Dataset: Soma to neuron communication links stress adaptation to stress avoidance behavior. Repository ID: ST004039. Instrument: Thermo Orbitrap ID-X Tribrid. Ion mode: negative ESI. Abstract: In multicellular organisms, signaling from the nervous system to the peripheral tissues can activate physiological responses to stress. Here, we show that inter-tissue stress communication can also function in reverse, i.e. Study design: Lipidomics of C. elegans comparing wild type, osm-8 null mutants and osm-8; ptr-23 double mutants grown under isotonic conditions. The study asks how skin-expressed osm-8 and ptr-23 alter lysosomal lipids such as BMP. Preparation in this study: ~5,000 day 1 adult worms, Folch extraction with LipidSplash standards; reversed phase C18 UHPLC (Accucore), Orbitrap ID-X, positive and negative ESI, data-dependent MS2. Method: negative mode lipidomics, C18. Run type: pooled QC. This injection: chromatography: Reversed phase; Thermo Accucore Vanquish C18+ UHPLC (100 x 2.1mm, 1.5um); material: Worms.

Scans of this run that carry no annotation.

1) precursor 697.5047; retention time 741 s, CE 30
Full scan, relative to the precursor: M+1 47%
peaks = [(74.4989, 69.7), (142.5174, 89.2), (159.6682, 86.0), (235.4987, 87.1), (262.0527, 100.0), (299.3098, 89.7), (587.8041, 99.5)]

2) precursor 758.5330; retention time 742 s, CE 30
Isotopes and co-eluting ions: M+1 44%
peaks = [(164.8641, 3.6), (168.0435, 3.8), (253.2182, 7.2), (267.2330, 100.0), (268.2365, 33.6), (269.2404, 13.2), (281.2486, 72.8), (282.2520, 65.8), (283.2599, 37.2), (442.7450, 3.6), (508.3046, 3.5), (575.7348, 3.3)]

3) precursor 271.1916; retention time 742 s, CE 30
peaks = [(114.0577, 28.8), (271.1924, 100.0)]

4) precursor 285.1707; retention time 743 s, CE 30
peaks = [(52.9352, 43.8), (59.0138, 100.0), (87.0088, 65.9), (105.1213, 48.9), (169.0862, 50.7), (207.0515, 43.0), (267.1967, 63.2), (285.1737, 99.2)]

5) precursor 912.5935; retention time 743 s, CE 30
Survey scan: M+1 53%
peaks = [(112.9359, 2.8), (141.0169, 100.0), (281.2477, 4.1), (499.1177, 3.0)]

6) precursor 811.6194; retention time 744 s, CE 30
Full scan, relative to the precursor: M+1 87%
peaks = [(90.9879, 7.2), (132.8783, 7.4), (144.0212, 8.0), (144.0360, 7.2), (221.0187, 7.5), (241.2181, 34.1), (253.9059, 7.8), (267.2350, 8.8), (284.2027, 6.9), (288.2921, 100.0), (737.5815, 27.0)]

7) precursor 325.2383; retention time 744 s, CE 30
peaks = [(205.2390, 37.7), (325.2384, 100.0)]

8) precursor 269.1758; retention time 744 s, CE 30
peaks = [(55.0183, 67.9), (269.1775, 100.0)]

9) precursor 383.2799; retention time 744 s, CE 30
peaks = [(52.7571, 98.3), (123.6676, 95.1), (331.3343, 85.1), (383.2780, 100.0)]

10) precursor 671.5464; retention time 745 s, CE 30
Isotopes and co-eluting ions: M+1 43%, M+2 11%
peaks = [(113.8270, 85.5), (205.0782, 100.0), (393.6456, 93.4), (581.8704, 96.5)]

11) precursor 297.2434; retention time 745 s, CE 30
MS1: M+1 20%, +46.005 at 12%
peaks = [(134.0911, 4.4), (297.2436, 100.0)]

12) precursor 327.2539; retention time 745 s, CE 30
peaks = [(59.0140, 62.6), (72.9257, 20.0), (113.0604, 22.8), (144.0346, 17.6), (168.1701, 17.2), (327.2578, 100.0)]

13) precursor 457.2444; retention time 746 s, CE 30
peaks = [(59.0139, 100.0), (64.3510, 31.8), (67.8796, 31.2), (94.4409, 32.7), (99.0451, 33.5), (144.7827, 32.2), (145.5305, 33.1)]

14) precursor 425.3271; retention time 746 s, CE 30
peaks = [(67.9775, 65.6), (132.9051, 56.7), (323.8382, 59.1), (410.2130, 55.2), (425.3306, 100.0)]

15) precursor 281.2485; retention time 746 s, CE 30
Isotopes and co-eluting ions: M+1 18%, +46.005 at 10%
peaks = [(237.1864, 0.7), (281.2487, 100.0)]

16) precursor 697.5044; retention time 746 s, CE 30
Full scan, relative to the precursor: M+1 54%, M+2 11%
peaks = [(82.5385, 81.1), (188.1274, 100.0), (512.8599, 87.8)]

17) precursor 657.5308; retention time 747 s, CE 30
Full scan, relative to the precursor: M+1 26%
peaks = [(94.7747, 86.7), (95.3008, 87.1), (98.4760, 92.5), (141.3921, 86.3), (152.6941, 92.3), (480.8941, 89.5), (631.3839, 100.0)]

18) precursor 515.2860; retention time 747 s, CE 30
peaks = [(58.9302, 78.4), (59.0139, 100.0), (143.0702, 59.5), (400.9481, 59.7)]

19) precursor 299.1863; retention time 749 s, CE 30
peaks = [(59.0139, 100.0), (87.0088, 60.7), (93.1092, 27.9), (125.8463, 27.9), (161.1113, 27.8), (299.1883, 88.0)]

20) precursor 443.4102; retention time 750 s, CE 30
peaks = [(51.9220, 7.7), (59.0138, 67.2), (113.0600, 9.0), (359.1534, 100.0), (360.1557, 20.8), (427.2161, 61.3), (428.2217, 11.5)]

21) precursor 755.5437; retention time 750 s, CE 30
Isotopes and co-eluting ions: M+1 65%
peaks = [(168.0436, 4.1), (253.2185, 12.9), (267.2328, 42.2), (267.2605, 3.6), (269.2495, 11.1), (277.1274, 4.8), (279.2329, 58.1), (280.2360, 35.8), (281.2486, 100.0), (281.2856, 6.7), (295.2657, 10.2), (303.2324, 6.1), (305.2394, 4.3), (404.2691, 5.8), (445.4545, 3.6), (591.0464, 4.1), (755.5363, 24.1)]

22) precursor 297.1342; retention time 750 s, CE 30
peaks = [(71.0234, 100.0)]

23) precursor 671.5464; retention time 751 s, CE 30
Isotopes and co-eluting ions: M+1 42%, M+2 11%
peaks = [(71.1623, 77.3), (71.2852, 82.6), (116.8631, 100.0), (177.9490, 85.1), (251.5957, 77.8)]

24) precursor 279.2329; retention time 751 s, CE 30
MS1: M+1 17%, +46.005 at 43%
peaks = [(57.3337, 9.1), (279.2334, 100.0)]

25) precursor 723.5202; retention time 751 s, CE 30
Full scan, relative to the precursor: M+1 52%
peaks = [(99.3385, 89.8), (108.5886, 81.7), (111.8372, 93.9), (212.6187, 100.0), (356.7297, 94.8)]

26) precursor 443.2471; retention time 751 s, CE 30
peaks = [(51.1821, 4.8), (54.4381, 5.4), (59.0138, 42.1), (69.7617, 5.4), (70.4255, 5.6), (75.2888, 5.5), (77.6073, 5.7), (78.3547, 5.4), (119.3582, 5.3), (359.1539, 100.0), (427.2157, 56.4)]

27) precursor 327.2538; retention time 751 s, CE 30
peaks = [(59.0140, 33.0), (83.8879, 11.8), (250.7390, 13.2), (297.7596, 13.8), (309.2440, 17.1), (327.2578, 100.0)]

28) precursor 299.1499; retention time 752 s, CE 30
peaks = [(59.0139, 84.7), (87.0091, 47.9), (113.0607, 43.2), (124.8507, 39.9), (299.1480, 100.0)]

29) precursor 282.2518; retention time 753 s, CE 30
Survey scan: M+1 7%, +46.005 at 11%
peaks = [(50.6997, 8.1), (51.6224, 6.6), (69.7106, 7.8), (133.9396, 7.3), (252.5229, 7.9), (282.2523, 100.0)]

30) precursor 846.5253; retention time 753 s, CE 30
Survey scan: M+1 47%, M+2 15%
peaks = [(140.0120, 3.9), (196.0383, 4.6), (196.8963, 3.3), (257.2268, 16.1), (283.2642, 58.9), (296.0302, 3.0), (301.0147, 3.2), (301.2175, 100.0), (302.2225, 5.6), (373.8467, 3.1), (462.2972, 4.6), (480.3113, 10.0), (764.5216, 23.7), (765.5219, 6.5)]

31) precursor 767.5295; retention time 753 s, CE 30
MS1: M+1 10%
peaks = [(140.0124, 23.7), (258.2336, 19.9), (279.2331, 56.7), (280.2361, 37.2), (281.2489, 22.0), (282.2544, 16.4), (283.2663, 52.5), (284.2678, 53.7), (285.2712, 42.6), (301.2179, 69.0), (302.2213, 100.0), (303.2234, 70.1), (304.2285, 25.2), (305.2473, 23.8), (306.2533, 27.1), (307.2657, 31.1), (482.3199, 14.3), (767.5383, 29.6)]

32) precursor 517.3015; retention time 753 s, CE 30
peaks = [(59.0139, 100.0), (97.0660, 44.4), (253.0145, 32.2), (309.0430, 36.6), (354.0254, 37.7), (460.4260, 33.1)]

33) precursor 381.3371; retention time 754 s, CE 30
peaks = [(51.6852, 14.1), (54.7799, 13.1), (64.9956, 13.0), (109.2889, 11.9), (207.1160, 13.5), (381.3385, 100.0)]

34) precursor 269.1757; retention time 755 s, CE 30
peaks = [(128.0871, 40.0), (269.1755, 100.0)]

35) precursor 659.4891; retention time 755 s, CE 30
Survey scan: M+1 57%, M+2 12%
peaks = [(73.1487, 95.3), (92.5125, 100.0), (130.8399, 96.1)]

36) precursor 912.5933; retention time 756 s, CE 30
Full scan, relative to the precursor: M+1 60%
peaks = [(100.4485, 17.5), (141.0169, 100.0), (295.9882, 16.1), (736.4641, 16.8)]

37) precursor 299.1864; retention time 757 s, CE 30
peaks = [(58.0099, 27.9), (59.0139, 70.7), (87.0086, 52.6), (182.1879, 28.0), (187.8724, 29.9), (228.2774, 26.3), (272.0628, 28.1), (283.1255, 27.3), (299.1898, 100.0)]

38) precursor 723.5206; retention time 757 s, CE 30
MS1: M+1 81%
peaks = [(112.6139, 78.4), (120.5817, 69.8), (198.7500, 82.0), (275.2019, 80.4), (276.2074, 100.0), (307.5911, 79.8), (677.4317, 87.1)]

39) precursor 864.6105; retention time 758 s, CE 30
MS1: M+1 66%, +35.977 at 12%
peaks = [(152.1361, 6.8), (241.0111, 8.5), (257.2277, 15.0), (281.2509, 8.8), (284.2680, 8.5), (301.2176, 100.0), (484.1566, 7.1), (488.3545, 9.0), (506.0975, 6.3), (506.3596, 14.8), (540.0512, 7.8), (607.2441, 6.9), (790.5714, 38.1)]

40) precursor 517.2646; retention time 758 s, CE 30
peaks = [(59.0138, 100.0), (73.0297, 36.0), (88.9020, 33.6), (97.0664, 33.7), (99.0454, 56.2), (113.0609, 65.1), (132.8593, 34.5), (250.2399, 36.7)]

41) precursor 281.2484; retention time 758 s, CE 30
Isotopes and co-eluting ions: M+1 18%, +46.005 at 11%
peaks = [(237.1860, 0.6), (281.2485, 100.0)]

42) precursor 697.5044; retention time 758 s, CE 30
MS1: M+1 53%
peaks = [(89.6260, 81.0), (234.1523, 100.0), (535.5503, 88.2)]

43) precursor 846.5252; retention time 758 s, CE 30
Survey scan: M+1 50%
peaks = [(140.0122, 4.6), (146.0386, 2.1), (196.0388, 4.1), (216.9158, 2.3), (257.2278, 17.5), (283.2644, 51.0), (283.3013, 4.1), (284.2686, 3.3), (301.2173, 100.0), (302.2215, 6.0), (379.0454, 2.2), (462.3006, 2.9), (480.3148, 13.3), (589.0121, 2.2), (764.5219, 25.1), (765.5281, 4.7)]

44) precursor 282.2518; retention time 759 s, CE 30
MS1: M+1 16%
peaks = [(142.9840, 6.1), (179.8262, 7.1), (218.0741, 6.9), (282.2516, 100.0)]

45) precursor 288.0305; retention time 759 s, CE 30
peaks = [(59.0138, 100.0), (60.0173, 2.9), (80.9084, 2.0), (185.9635, 5.2), (203.9738, 8.5), (227.9725, 14.9), (228.9805, 3.6)]

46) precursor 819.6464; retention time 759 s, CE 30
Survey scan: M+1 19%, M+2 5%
peaks = [(135.8410, 44.7), (148.0468, 37.5), (255.2327, 55.8), (256.2368, 49.2), (281.2495, 83.0), (282.2516, 100.0), (283.2569, 43.2), (295.2683, 51.7), (296.2656, 52.1), (463.5619, 38.0), (481.3029, 46.2), (556.4216, 38.9), (607.7928, 42.5), (746.5623, 91.2)]

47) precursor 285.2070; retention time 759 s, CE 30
peaks = [(59.0139, 47.1), (73.0292, 22.4), (87.0085, 21.9), (234.0396, 18.1), (285.2089, 100.0)]

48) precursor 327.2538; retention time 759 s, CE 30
peaks = [(59.0139, 48.5), (87.0090, 20.6), (113.0616, 16.4), (157.1876, 14.9), (309.2428, 18.4), (327.2567, 100.0)]

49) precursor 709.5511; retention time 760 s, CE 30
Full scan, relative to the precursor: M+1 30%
peaks = [(140.0120, 3.1), (241.2170, 30.3), (246.7461, 2.4), (288.2926, 100.0), (289.2962, 5.6), (338.6785, 2.1), (573.1906, 2.3), (590.4974, 2.5), (709.5554, 7.2)]

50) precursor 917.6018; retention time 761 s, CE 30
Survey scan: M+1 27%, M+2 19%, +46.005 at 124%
peaks = [(96.9599, 28.0), (99.2188, 27.9), (100.9338, 100.0), (247.6563, 27.1), (692.5749, 29.4)]

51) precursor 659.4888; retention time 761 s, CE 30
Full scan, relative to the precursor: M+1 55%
peaks = [(91.0913, 90.8), (130.0536, 78.7), (233.1077, 100.0), (572.9927, 96.0)]

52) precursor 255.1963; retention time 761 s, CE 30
peaks = [(206.1288, 5.8), (255.1975, 100.0)]

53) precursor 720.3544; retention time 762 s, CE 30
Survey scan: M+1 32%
peaks = [(216.6670, 100.0), (349.9108, 87.5), (352.6931, 89.2)]

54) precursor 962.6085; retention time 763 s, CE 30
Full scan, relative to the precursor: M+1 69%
peaks = [(141.0169, 100.0), (166.1826, 4.5), (187.8038, 4.3), (451.7055, 3.9), (652.0026, 3.8)]

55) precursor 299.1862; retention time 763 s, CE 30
peaks = [(59.0139, 67.2), (87.0089, 71.4), (182.8058, 31.4), (217.0041, 54.3), (281.2116, 47.8), (299.1897, 100.0)]

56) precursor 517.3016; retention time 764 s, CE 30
peaks = [(59.0139, 88.7), (97.0658, 100.0), (99.0452, 50.2), (113.0608, 83.2), (383.2077, 45.5), (424.3025, 51.5)]

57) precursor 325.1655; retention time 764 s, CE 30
peaks = [(281.2148, 100.0)]

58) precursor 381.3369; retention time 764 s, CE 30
peaks = [(66.4648, 12.7), (79.3836, 12.0), (171.7007, 12.8), (228.1440, 12.1), (262.7816, 11.1), (381.3363, 100.0)]

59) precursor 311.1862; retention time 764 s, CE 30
peaks = [(223.2083, 100.0)]

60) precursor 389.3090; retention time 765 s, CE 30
peaks = [(51.4784, 4.7), (58.2359, 4.9), (59.0138, 100.0), (71.2621, 5.1), (77.5281, 5.2), (87.0085, 5.6), (137.2570, 3.9), (149.6795, 4.7), (154.3777, 4.4), (264.3477, 6.7), (268.6046, 4.7), (341.7902, 4.7)]

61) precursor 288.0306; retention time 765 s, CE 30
peaks = [(59.0138, 100.0), (80.0169, 2.1), (185.9618, 4.9), (203.9730, 11.9), (227.9729, 16.1), (228.9816, 4.0)]

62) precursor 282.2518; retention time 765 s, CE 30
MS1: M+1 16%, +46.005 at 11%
peaks = [(53.7941, 8.4), (66.6162, 8.0), (227.5998, 8.1), (282.2530, 100.0)]

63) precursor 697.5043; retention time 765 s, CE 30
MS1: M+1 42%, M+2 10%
peaks = [(77.7806, 89.9), (83.5834, 75.1), (84.8451, 87.5), (104.7748, 88.5), (112.4879, 100.0), (225.9262, 98.4)]

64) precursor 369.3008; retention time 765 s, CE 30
peaks = [(54.9516, 36.1), (59.0139, 69.3), (77.0693, 35.7), (215.0146, 38.0), (257.1166, 36.7), (369.3058, 100.0)]

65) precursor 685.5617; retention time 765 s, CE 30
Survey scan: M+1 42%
peaks = [(91.9983, 94.1), (134.8134, 98.3), (274.5853, 100.0)]

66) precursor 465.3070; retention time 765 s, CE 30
peaks = [(59.0139, 100.0), (155.0256, 34.1), (301.9861, 34.3), (392.3286, 31.0), (405.2872, 53.0)]

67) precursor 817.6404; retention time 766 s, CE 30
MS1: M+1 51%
peaks = [(221.1549, 14.0), (241.2188, 31.6), (255.2341, 42.9), (267.2337, 73.7), (269.2492, 59.5), (281.2479, 87.2), (295.2639, 100.0), (316.0976, 16.1), (744.5533, 62.5)]

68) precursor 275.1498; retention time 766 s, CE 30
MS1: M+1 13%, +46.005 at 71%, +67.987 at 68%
peaks = [(59.0138, 93.0), (87.0089, 49.0), (99.0450, 41.1), (143.0714, 42.0), (275.1520, 100.0)]

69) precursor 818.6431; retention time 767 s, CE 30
peaks = [(168.0447, 5.4), (224.0707, 6.3), (228.2715, 5.0), (241.2173, 27.9), (255.2334, 29.2), (267.2330, 100.0), (269.2487, 81.4), (270.2507, 5.9), (281.2488, 82.5), (282.2528, 7.6), (295.2639, 87.5), (744.5549, 64.9), (745.5658, 17.6)]

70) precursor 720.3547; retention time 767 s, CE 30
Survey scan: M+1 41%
peaks = [(141.0454, 71.5), (149.1062, 74.5), (303.0303, 84.8), (452.2611, 71.8), (558.4501, 88.4), (703.6072, 100.0)]

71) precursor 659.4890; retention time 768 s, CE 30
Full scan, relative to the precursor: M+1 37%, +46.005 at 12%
peaks = [(72.6610, 96.1), (120.6430, 100.0)]

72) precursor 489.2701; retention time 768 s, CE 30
peaks = [(59.0139, 100.0), (87.0088, 96.5), (115.0260, 40.8), (277.0150, 36.1), (373.2295, 35.8), (470.7125, 36.8)]

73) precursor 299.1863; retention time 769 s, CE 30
peaks = [(57.0342, 22.7), (59.0138, 57.7), (87.0087, 44.4), (97.0662, 21.2), (109.1160, 20.3), (209.8656, 18.4), (217.0027, 25.2), (277.1570, 21.4), (299.1890, 100.0)]

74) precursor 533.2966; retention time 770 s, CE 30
peaks = [(59.0139, 100.0), (62.7196, 49.5), (86.4916, 42.6), (125.3102, 44.2), (172.4527, 48.5), (197.3701, 51.3), (392.3924, 44.1)]
